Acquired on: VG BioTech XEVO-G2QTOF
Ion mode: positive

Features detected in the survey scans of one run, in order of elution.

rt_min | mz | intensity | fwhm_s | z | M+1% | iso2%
6.77 | 524.217 | 1.7e2 | 6 | - | - | -
6.77 | 102.013 | 1.6e2 | 3 | - | - | -
6.77 | 195.991 | 1.4e2 | 4 | - | - | -
6.77 | 616.293 | 1.3e2 | 3 | - | - | -
6.77 | 449.121 | 1.2e2 | 2 | - | - | -
6.78 | 293.210 | 2.4e2 | 3 | - | - | -
6.78 | 441.307 | 1.4e2 | 3 | - | - | -
6.79 | 90.505 | 2.4e2 | 14 | - | - | -
6.79 | 481.219 | 2.1e2 | 2 | 1 | 39 | -
6.79 | 493.177 | 3.1e2 | 3 | - | - | -
6.80 | 510.175 | 3.6e2 | 2 | - | - | -
6.80 | 579.203 | 1.5e2 | 2 | - | - | -
6.81 | 586.277 | 4.3e2 | 1 | - | - | -
6.81 | 130.966 | 2.5e2 | 4 | - | - | -
6.81 | 228.198 | 1.9e2 | 3 | - | - | -
6.81 | 441.295 | 1.8e2 | 2 | - | - | -
6.81 | 143.035 | 1.4e2 | 2 | - | - | -
6.81 | 537.193 | 1.2e2 | 3 | - | - | -
6.81 | 922.424 | 1.7e2 | 2 | - | - | -
6.81 | 648.209 | 1.2e2 | 1 | - | - | -
6.81 | 542.219 | 1.8e2 | 2 | - | - | -
6.81 | 559.262 | 1.4e2 | 2 | - | - | -
6.81 | 580.172 | 1.3e2 | 2 | - | - | -
6.82 | 184.985 | 2.6e2 | 5 | - | - | -
6.82 | 169.975 | 2.3e2 | 5 | - | - | -
6.82 | 149.932 | 1.3e2 | 10 | - | - | -
6.82 | 110.021 | 2.6e2 | 5 | - | - | -
6.82 | 188.956 | 2.0e2 | 2 | - | - | -
6.82 | 148.059 | 1.7e2 | 1 | - | - | -
6.82 | 609.155 | 1.6e2 | 2 | - | - | -
6.82 | 497.221 | 1.2e2 | 7 | - | - | -
6.82 | 139.987 | 2.4e2 | 6 | - | - | -
6.82 | 102.011 | 1.8e2 | 2 | - | - | -
6.82 | 623.204 | 1.7e2 | 4 | - | - | -
6.82 | 544.293 | 1.6e2 | 3 | - | - | -
6.82 | 94.044 | 1.5e2 | 10 | - | - | -
6.82 | 111.518 | 1.5e2 | 2 | - | - | -
6.83 | 355.099 | 1.9e2 | 2 | - | - | -
6.83 | 449.104 | 4.5e2 | 2 | - | - | -
6.84 | 566.216 | 3.5e2 | 4 | - | - | -
